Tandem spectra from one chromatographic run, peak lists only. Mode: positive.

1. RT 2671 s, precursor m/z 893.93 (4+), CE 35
mz,intensity
1117.058,999
874.753,639
1999.084,596
1993.639,542
1081.321,290
1959.703,224
1904.912,186
1007.736,131
860.370,126
949.083,114
1949.196,108
981.865,85
865.389,74
941.900,68
862.608,63
941.037,62
835.283,58
875.422,58
837.952,54
1082.128,53
876.946,51
811.181,49

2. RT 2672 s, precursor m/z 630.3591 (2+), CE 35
mz,intensity
494.587,999
574.074,598
621.659,530
667.479,192
564.906,131
599.732,130
551.097,102
576.446,87
998.593,87
668.465,86
508.516,83
608.408,83
495.561,70
609.129,65
911.507,61
485.794,59
615.736,54
437.916,50
980.518,48
639.420,47
612.644,47
575.060,46

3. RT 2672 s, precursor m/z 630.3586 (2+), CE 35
mz,intensity
494.583,999
574.084,611
621.656,461
667.490,268
550.856,130
608.688,118
576.409,114
998.607,101
508.641,100
599.424,95
564.900,88
485.680,71
668.439,70
911.650,70
600.136,65
980.477,59
565.534,55
612.321,49
615.656,48
499.602,48
999.691,47
572.654,44

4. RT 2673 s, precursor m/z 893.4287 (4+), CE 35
mz,intensity
874.752,999
1901.602,634
1997.515,508
1916.686,440
1943.882,428
1117.146,386
1983.427,349
1970.277,325
1982.389,311
862.368,305
1081.960,282
1912.465,199
875.581,152
1903.897,152
1081.231,145
959.021,142
832.917,136
1998.371,129
878.862,128
861.063,126
1151.579,121
1052.786,115

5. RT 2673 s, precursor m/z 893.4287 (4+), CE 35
mz,intensity
1921.730,999
1942.673,393
1983.369,129
1965.383,101
1944.104,99
1903.028,95
1944.860,83
1986.813,80
1813.591,69
921.472,67
1967.738,58
1980.013,53
1930.727,53
1016.044,51
1946.963,50
1956.171,49
1923.932,48
1978.324,47
1984.488,41
1999.792,37
879.664,36
848.034,35

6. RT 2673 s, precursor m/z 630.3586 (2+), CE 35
mz,intensity
494.571,999
574.112,561
621.449,294
667.384,239
608.827,192
622.103,161
599.650,134
565.238,127
576.337,97
998.585,90
495.465,85
612.741,82
551.084,75
911.651,66
980.717,66
437.947,63
508.751,62
499.649,59
668.545,56
575.097,51
550.110,48
600.712,43

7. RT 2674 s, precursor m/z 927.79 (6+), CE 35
mz,intensity
1967.466,999
1991.009,629
1078.309,543
905.726,330
1994.046,301
1984.426,295
1121.034,276
1950.561,259
1981.414,259
1987.088,249
1985.242,238
1077.357,238
1957.974,230
1962.028,225
1248.523,212
850.383,193
1127.526,179
1035.224,175
1996.359,168
1889.300,149
1945.095,146
828.008,133

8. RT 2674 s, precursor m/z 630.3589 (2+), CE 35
mz,intensity
494.622,999
621.612,659
573.966,458
667.482,267
565.140,218
574.619,157
551.119,132
576.301,132
608.352,114
980.469,95
668.439,94
499.680,76
599.621,76
485.467,73
999.641,72
911.581,72
612.523,67
437.914,65
639.543,64
695.144,63
314.165,55
998.582,55

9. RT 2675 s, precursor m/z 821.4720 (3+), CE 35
mz,intensity
919.751,999
745.012,480
969.117,286
1018.826,158
607.394,143
969.737,102
508.319,79
1987.263,66
1924.508,51
809.609,46
1116.789,45
806.148,42
625.568,40
745.907,38
728.536,34
1984.356,34
802.648,33
526.402,29
1101.346,28
1117.404,27
1009.349,27
1008.452,26

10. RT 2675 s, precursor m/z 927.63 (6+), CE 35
mz,intensity
1999.125,999
1987.612,853
1938.492,605
1934.888,444
1982.759,263
1886.680,257
1979.963,253
1955.215,238
1992.561,231
1984.247,214
1940.916,211
916.125,187
1822.265,139
864.835,94
1974.666,87
996.948,82
846.307,80
1968.281,78
1971.339,77
1995.643,74
1922.494,70
902.685,67

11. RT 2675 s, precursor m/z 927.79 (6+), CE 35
mz,intensity
1077.922,999
884.269,934
1028.344,717
905.674,542
1248.507,430
1060.817,357
999.048,339
1078.759,257
1996.679,246
1126.991,219
1086.716,217
978.273,195
1022.773,186
850.426,155
1285.308,145
1055.539,143
1076.989,143
879.695,142
1015.216,136
885.014,129
1002.849,116
1835.060,112

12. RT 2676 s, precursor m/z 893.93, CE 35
mz,intensity
874.858,999
862.695,154
837.987,135
875.597,134
848.343,109
882.806,83
880.705,82
878.194,62
860.580,58
864.528,57
856.097,57
876.537,54
758.058,47
849.838,46
840.241,42
792.401,41
820.165,40
861.974,40
829.665,39
881.682,38
823.385,37
708.144,37

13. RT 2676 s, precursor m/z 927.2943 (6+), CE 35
mz,intensity
1944.790,999
1078.035,693
1060.945,550
1028.259,513
884.284,446
998.976,420
905.593,307
1285.369,281
1055.698,266
1014.959,248
978.193,170
1248.421,166
1961.005,164
1998.647,163
850.313,161
857.161,158
1127.678,151
891.294,142
1077.226,129
1978.322,127
1023.246,123
906.248,113

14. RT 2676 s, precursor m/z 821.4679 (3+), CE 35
mz,intensity
919.811,999
744.993,532
969.320,345
1018.911,180
607.317,118
508.256,75
625.491,70
809.644,46
1959.623,45
1803.781,36
745.849,33
608.366,32
1116.858,25
950.279,23
409.228,22

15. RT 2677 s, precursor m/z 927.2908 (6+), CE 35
mz,intensity
1989.911,999
1943.629,798
1078.009,754
905.918,721
1987.044,487
1078.783,483
1127.515,475
1028.541,474
1993.185,468
1248.769,439
1060.940,419
999.153,386
1121.025,375
879.753,371
1285.323,336
1056.367,321
884.160,314
1177.449,271
1090.446,230
1714.202,225
852.558,223
850.617,222

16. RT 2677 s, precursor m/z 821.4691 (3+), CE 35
mz,intensity
919.628,999
745.125,907
920.275,824
969.300,549
1018.841,285
607.341,210
508.170,138
625.323,120
809.750,109
970.154,90
409.173,47
608.415,43
1019.673,35
1977.939,35
1982.296,34
1976.160,34
1909.674,29
1116.977,29
526.384,29

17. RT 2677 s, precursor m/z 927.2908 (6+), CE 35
mz,intensity
1985.364,999
1947.376,767
1949.490,709
1970.432,470
1078.264,445
1077.484,354
1987.280,320
1959.262,271
1927.584,240
1908.866,215
1954.930,188
1126.915,163
850.524,163
1028.235,136
1991.256,135
1107.427,97
1961.086,96
1887.010,93
1877.745,92
828.000,87
1026.937,85
1996.917,77

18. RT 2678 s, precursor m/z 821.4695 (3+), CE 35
mz,intensity
919.780,999
745.014,501
969.305,291
1018.760,149
607.222,140
508.229,78
1932.938,61
625.492,59
809.655,37
1977.203,35
1846.495,35
950.674,27
1944.218,27
1116.979,26
746.209,26
409.212,24
1980.424,22
1970.880,22

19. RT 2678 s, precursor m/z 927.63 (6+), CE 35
mz,intensity
1077.511,999
1985.492,776
1078.638,320
1995.435,255
1874.914,207
850.250,202
912.873,199
1969.218,175
1126.769,175
1022.740,172
1993.116,157
1127.570,144
1055.483,122
884.224,115
1119.665,97
1151.620,84
1177.112,81
857.692,81
607.204,73
907.837,70
1044.942,69
1149.837,68

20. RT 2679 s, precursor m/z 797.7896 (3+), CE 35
mz,intensity
884.231,999
721.286,577
1976.068,547
933.854,370
983.269,165
607.290,157
1988.757,114
508.225,107
1969.194,101
1974.400,87
1965.266,77
786.108,68
1978.576,56
1962.750,55
625.326,51
1997.264,50
1081.300,40
766.664,33
1973.122,30
409.055,29
722.090,23
1998.834,22

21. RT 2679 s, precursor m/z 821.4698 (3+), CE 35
mz,intensity
919.934,999
745.100,370
969.381,278
607.291,106
1018.856,93
1974.505,66
508.236,56
625.325,48
809.646,48
1991.103,39
970.272,32
1959.647,31
1116.943,27
526.395,26
608.435,25
746.574,24
1861.335,22
1972.124,22
509.229,20

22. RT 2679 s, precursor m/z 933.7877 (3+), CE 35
mz,intensity
1212.826,999
1067.210,562
1930.317,520
896.502,394
1052.545,385
890.424,358
922.091,303
667.422,303
865.684,288
875.097,246
1058.279,213
856.639,198
884.411,196
1010.615,196
1153.643,190
1853.509,183
781.432,180
874.431,180
1009.907,152
824.172,134
1925.647,133
903.077,133

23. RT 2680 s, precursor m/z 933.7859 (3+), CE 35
mz,intensity
1212.879,999
1067.196,712
1984.679,480
896.516,407
1956.825,384
667.464,352
890.333,324
922.213,239
1153.562,236
1058.008,234
1010.266,226
884.069,222
865.732,195
781.402,188
1052.537,182
856.813,180
874.495,179
1955.676,173
1058.745,168
824.064,165
1163.844,165
1087.458,162

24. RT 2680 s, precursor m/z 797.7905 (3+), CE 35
mz,intensity
884.129,999
1989.510,683
721.277,459
933.626,410
1992.455,253
983.332,231
884.766,221
1948.756,131
1958.553,126
785.997,119
1991.621,115
770.340,112
934.850,106
508.280,106
839.837,100
607.267,97
766.412,91
1934.912,91
1081.140,89
1029.113,79
1959.646,77
1993.407,72

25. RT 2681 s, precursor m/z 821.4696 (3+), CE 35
mz,intensity
920.319,999
745.102,783
919.599,752
969.823,282
969.097,241
1971.363,240
607.302,205
1018.891,192
508.247,145
809.843,110
625.422,90
608.308,81
1897.724,65
1116.793,44
526.456,43
1896.570,39
1875.060,37
509.355,29
409.210,27
1987.651,26
1943.060,24
1990.037,23

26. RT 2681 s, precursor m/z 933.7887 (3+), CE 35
mz,intensity
1213.006,999
1067.473,796
1995.010,413
896.462,360
667.454,359
890.484,315
1052.577,302
874.707,297
865.757,291
1974.838,271
1213.720,245
1010.663,244
1058.366,237
1009.960,210
922.420,187
824.177,183
1153.522,157
781.486,155
1053.692,132
1154.765,123
921.784,118
668.467,116

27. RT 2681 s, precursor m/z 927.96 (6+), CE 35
mz,intensity
1061.063,999
905.669,729
884.314,720
1028.471,596
1285.310,535
1248.613,476
998.937,444
1078.514,373
1055.799,372
1015.201,344
1978.086,341
1077.792,261
973.498,238
1963.496,214
978.304,167
1898.284,166
1127.474,163
887.293,162
1022.744,155
850.778,152
1086.578,150
1140.341,136

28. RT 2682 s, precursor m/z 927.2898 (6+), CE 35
mz,intensity
1920.502,999
1988.275,818
1078.029,809
1944.671,606
1061.229,555
1935.840,464
1939.232,435
1911.349,395
1998.918,306
1990.120,295
1015.404,288
1127.761,275
1216.641,250
1055.879,226
815.295,225
1079.054,213
1790.865,184
984.326,169
1916.185,165
1979.401,165
888.930,164
910.572,152

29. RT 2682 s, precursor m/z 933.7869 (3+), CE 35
mz,intensity
1981.551,999
1067.180,572
1984.063,524
1213.241,473
1212.598,416
1994.887,389
874.693,289
890.343,288
667.401,238
1010.291,234
1052.544,220
1153.590,205
896.472,197
922.164,181
1087.478,164
865.647,164
1058.220,144
781.442,132
856.763,127
1518.905,109
903.187,105
824.259,105

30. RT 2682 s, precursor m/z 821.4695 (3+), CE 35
mz,intensity
1965.171,999
919.567,329
969.115,141
744.910,141
1890.632,122
1914.460,88
1018.463,75
1977.097,61
809.378,60
783.744,60
1967.515,59
884.461,58
1904.897,57
933.312,55
1941.737,55
794.324,54
1984.857,52
1923.071,50
1969.697,48
656.335,48
1996.527,48
806.032,45

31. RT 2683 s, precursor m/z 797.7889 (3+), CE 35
mz,intensity
884.127,999
1990.606,955
721.215,713
1938.089,669
933.737,425
1998.915,401
1940.682,385
1937.122,279
1989.798,226
1994.707,217
1978.897,187
983.144,141
1997.685,135
1022.206,134
884.850,133
607.211,120
1081.251,116
508.318,109
817.922,99
1946.640,87
1995.613,84
1971.347,77

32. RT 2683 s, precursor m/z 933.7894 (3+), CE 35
mz,intensity
1989.782,999
1213.010,939
1067.297,668
667.347,270
890.237,257
884.200,253
1010.207,234
1052.579,211
824.179,210
896.525,200
1153.671,198
1058.327,184
865.692,183
875.155,179
1964.843,179
922.096,169
1213.818,165
1001.167,160
903.169,160
1985.997,151
1518.748,148
881.156,138

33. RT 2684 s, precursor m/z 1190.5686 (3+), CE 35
mz,intensity
1985.252,999
1913.961,249
1928.756,193
1964.458,176
1953.210,174
1939.026,92
1999.596,75
1921.316,58
1981.452,53
1957.514,51
1166.487,48
1997.451,43
1111.758,39
1171.630,39
1103.689,37
1878.661,36
1393.141,36
1941.501,33
1939.788,33
1854.128,31
1177.855,31
1947.355,30

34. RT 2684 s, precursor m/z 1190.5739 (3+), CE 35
mz,intensity
1965.898,999
1966.584,764
1958.904,465
1888.741,398
1971.728,377
1981.392,294
1899.305,151
1968.385,148
1919.049,117
1990.315,90
1914.142,76
1108.611,56
1944.452,55
1995.448,49
1938.322,45
1999.748,45
1979.598,45
1963.253,39
1913.005,38
1997.988,31
1973.270,30
1132.920,29

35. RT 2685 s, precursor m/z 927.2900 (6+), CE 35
mz,intensity
1930.860,999
1028.559,574
1056.187,514
999.284,479
905.927,453
1061.232,443
884.849,426
1990.459,389
1023.025,306
1285.557,283
884.249,267
1015.120,231
1078.314,222
978.202,169
1248.697,154
973.649,152
857.394,132
891.772,122
1880.818,121
938.076,120
1077.655,96
1086.303,94

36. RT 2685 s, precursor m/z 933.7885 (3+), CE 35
mz,intensity
1928.985,999
1212.775,302
1067.841,115
922.082,109
667.478,105
896.363,96
874.727,91
890.346,88
1067.011,87
1058.347,86
865.650,82
884.042,82
1010.237,78
1052.486,76
1213.667,71
1153.714,63
1001.050,61
1027.450,56
1144.412,52
922.846,51
1978.749,51
1154.602,50

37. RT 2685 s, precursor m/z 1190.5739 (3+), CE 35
mz,intensity
1973.916,999
1671.636,215
1916.190,143
1992.610,121
1662.807,98
1969.611,89
1147.233,54
1946.241,46
1166.142,46
1540.410,41
1072.207,41
1255.865,41
858.406,39
1574.747,37
1415.248,34
1439.384,34
1258.537,33
1133.393,33
1335.714,29
1494.449,29
1978.342,28
1156.884,28

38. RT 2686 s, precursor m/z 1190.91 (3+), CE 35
mz,intensity
1905.806,999
1980.287,842
1986.571,731
1968.095,626
1997.431,593
1970.850,446
1969.071,362
1942.605,193
1172.219,156
1273.298,154
1949.600,132
1928.080,130
1287.718,115
1164.366,114
1839.109,113
1977.627,113
1301.346,112
1964.608,97
1943.908,96
1368.434,91
1685.539,87
1903.015,85

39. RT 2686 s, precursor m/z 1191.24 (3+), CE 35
mz,intensity
1972.609,999
1903.989,459
1999.527,317
1671.293,297
1890.168,290
1798.608,215
1905.249,160
1918.301,136
1989.328,115
1998.666,94
1133.029,90
1955.590,90
1979.450,67
1933.782,64
1138.994,62
1322.936,48
1926.342,46
1118.785,42
1108.475,42
849.111,41
1391.610,38
1268.217,37

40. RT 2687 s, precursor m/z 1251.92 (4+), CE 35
mz,intensity
1440.915,999
1992.763,364
1995.272,359
1965.973,300
1462.764,258
1216.390,198
1510.813,195
1440.244,190
1356.653,159
1823.931,149
684.393,147
1463.930,115
1947.541,107
1199.792,85
1210.357,79
1476.933,73
1464.864,72
1357.662,72
1161.395,71
1985.816,70
1434.831,65
1824.738,64

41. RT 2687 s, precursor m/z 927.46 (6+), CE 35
mz,intensity
1987.878,999
1979.016,428
1948.794,397
1992.012,367
1845.588,302
1999.976,204
1973.302,168
1996.789,163
1989.363,143
1907.115,127
1999.328,106
1956.398,87
1884.894,76
1951.929,68
912.399,62
1018.299,58
1990.328,52
1087.471,49
805.004,48
1220.349,46
848.733,46
870.713,41

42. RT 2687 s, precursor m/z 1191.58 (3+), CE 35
mz,intensity
1997.027,999
1671.772,748
1902.490,724
1984.470,577
1994.403,423
1975.813,372
1951.962,295
1877.692,235
1989.797,201
1998.238,188
1663.109,180
1978.473,170
1914.231,168
1991.645,152
1983.519,138
1979.875,133
1166.969,131
1964.752,117
1999.223,113
1956.238,112
858.505,108
1164.328,107

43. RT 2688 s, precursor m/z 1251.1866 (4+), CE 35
mz,intensity
1440.514,999
1441.224,518
1462.796,327
1907.130,276
1510.616,270
1216.380,219
1463.755,176
1356.640,162
684.415,154
1823.814,148
1986.471,140
1357.636,115
1979.238,112
1411.014,107
1181.243,105
1905.801,96
1824.571,93
1464.713,86
1210.598,86
1209.590,85
1199.667,83
1477.677,74

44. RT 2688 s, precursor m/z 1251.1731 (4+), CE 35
mz,intensity
1440.646,999
1462.761,244
1930.776,218
1216.271,177
1510.332,148
1356.616,140
1823.920,134
1971.448,125
684.497,123
1463.769,117
1999.227,105
1812.452,95
1989.015,92
1510.979,80
1197.953,68
1357.661,67
1995.225,64
1181.120,63
685.548,61
1210.592,59
1976.510,58
1192.647,57

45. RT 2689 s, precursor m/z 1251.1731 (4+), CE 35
mz,intensity
1440.620,999
1441.410,477
1216.456,245
1971.752,241
1824.869,235
1463.643,173
684.370,170
1511.335,156
1462.856,154
1356.637,154
1510.581,150
1433.186,137
1198.961,121
1357.733,117
1476.907,108
1411.919,104
1199.661,100
1429.538,94
1547.323,94
1217.301,91
1209.785,89
1464.718,87

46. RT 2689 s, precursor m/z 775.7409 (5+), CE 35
mz,intensity
1998.491,999
1993.585,522
1859.724,257
923.173,155
757.477,97
1898.330,90
1967.288,86
936.960,75
1895.093,64
914.448,56
1890.524,49
900.899,48
1962.536,45
918.423,41
760.514,40
765.420,40
928.263,40
943.456,37
1844.963,37
920.054,36
811.285,36
910.039,31

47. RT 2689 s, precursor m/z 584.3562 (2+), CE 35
mz,intensity
567.254,999
567.967,22
522.965,21

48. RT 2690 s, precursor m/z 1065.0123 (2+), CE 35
mz,intensity
1714.726,999
951.069,833
1715.781,191
1984.516,171
1973.578,141
1904.831,134
415.249,131
1046.936,103
962.954,99
1946.851,97
1996.318,96
1968.953,79
1583.762,72
942.098,69
876.615,52
1696.520,49
1007.990,48
845.612,47
1689.769,47
1486.707,46
1479.846,46
954.294,46

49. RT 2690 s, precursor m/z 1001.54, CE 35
mz,intensity
838.764,999
869.953,613
983.370,460
757.323,320
879.142,291
988.227,276
353.700,274
686.507,270
773.484,266
325.094,255
778.364,252
918.656,240
336.722,239
987.029,230
405.054,220
729.531,208
954.331,170
974.014,162
870.766,160
607.701,157
741.317,143
985.628,128

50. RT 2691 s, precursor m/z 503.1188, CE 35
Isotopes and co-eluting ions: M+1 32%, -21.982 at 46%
mz,intensity
255.059,999

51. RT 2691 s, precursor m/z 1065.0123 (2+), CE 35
mz,intensity
1999.463,999
1714.937,465
951.028,304
1983.625,215
1944.011,130
1962.339,115
1923.614,96
1902.039,81
1933.622,80
963.031,80
1937.619,79
1198.085,69
1007.726,58
1811.284,55
1019.733,55
1174.241,53
1989.036,51
1929.724,50
1047.535,49
1046.911,46
1991.326,46
1986.654,44

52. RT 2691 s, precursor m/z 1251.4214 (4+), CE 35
mz,intensity
1440.603,999
1510.620,225
684.367,213
1462.762,201
1954.287,189
1823.870,145
1216.194,136
1356.691,119
1463.891,115
1824.768,100
1949.345,100
1216.945,93
1209.729,80
1441.409,70
1210.625,60
1433.052,60
1408.157,59
1476.976,58
1192.639,56
1357.793,56
1429.335,55
1928.043,52

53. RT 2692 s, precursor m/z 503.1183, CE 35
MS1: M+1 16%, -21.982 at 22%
mz,intensity
255.036,999

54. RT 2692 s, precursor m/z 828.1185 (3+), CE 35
mz,intensity
994.365,999
1043.848,203
995.177,146
1093.326,89
496.336,76
1942.997,64
663.439,45
1966.566,42
1044.649,40
1990.719,38
755.207,35
478.429,31
785.343,27
397.239,26
1888.989,24
1142.963,22
750.999,20

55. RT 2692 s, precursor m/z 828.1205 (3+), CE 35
mz,intensity
994.365,999
995.327,281
1044.294,155
1093.737,89
1043.561,79
496.348,73
663.172,46
1093.060,42
1999.893,37
397.172,27
478.313,27
1925.172,27
784.316,26
1142.581,26
1972.558,26
1839.378,24
1963.368,22
1143.502,22
1968.822,22

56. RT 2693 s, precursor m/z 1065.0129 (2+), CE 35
mz,intensity
1714.805,999
951.162,856
1988.334,295
1970.614,228
1996.742,225
1715.907,184
1047.292,159
415.197,130
1960.912,126
942.192,99
963.011,95
1882.845,91
1697.924,87
963.676,82
1486.655,72
1981.870,65
1786.186,63
1479.610,60
1381.780,58
1583.685,54
1900.669,54
845.470,52

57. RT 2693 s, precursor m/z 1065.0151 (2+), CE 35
mz,intensity
1714.665,999
951.042,684
1697.192,258
1014.756,181
1923.766,178
1202.333,170
1486.545,169
415.333,156
1981.594,145
963.172,140
942.183,138
1907.625,132
954.350,130
1697.929,119
1689.576,118
1819.739,117
1980.526,115
1268.107,109
1994.996,108
1696.573,100
1040.086,99
1253.477,97

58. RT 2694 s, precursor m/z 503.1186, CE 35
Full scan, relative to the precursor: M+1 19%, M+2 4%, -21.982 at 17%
mz,intensity
255.061,999

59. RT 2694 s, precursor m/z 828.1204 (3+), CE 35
mz,intensity
994.746,999
994.100,783
1044.263,218
1093.320,160
1043.531,139
1983.930,124
1977.569,107
496.309,96
1998.335,47
397.224,41
1142.790,40
1931.827,40
478.354,40
663.736,33
663.131,30
755.282,27
1946.590,27
1998.938,26
1094.083,26
928.946,23
985.554,23
785.033,22

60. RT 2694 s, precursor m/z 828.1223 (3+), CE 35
mz,intensity
994.830,999
994.134,513
1043.886,241
1093.419,100
496.382,95
1974.388,90
1044.872,82
1982.870,80
1967.115,71
478.428,47
663.261,44
397.249,38
1924.427,33
1094.296,26
1142.883,22
497.407,21
919.965,20

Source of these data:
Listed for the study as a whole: food metagenome, blank sample
Mass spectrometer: LTQ-FT (Thermo Fisher Scientific)
Run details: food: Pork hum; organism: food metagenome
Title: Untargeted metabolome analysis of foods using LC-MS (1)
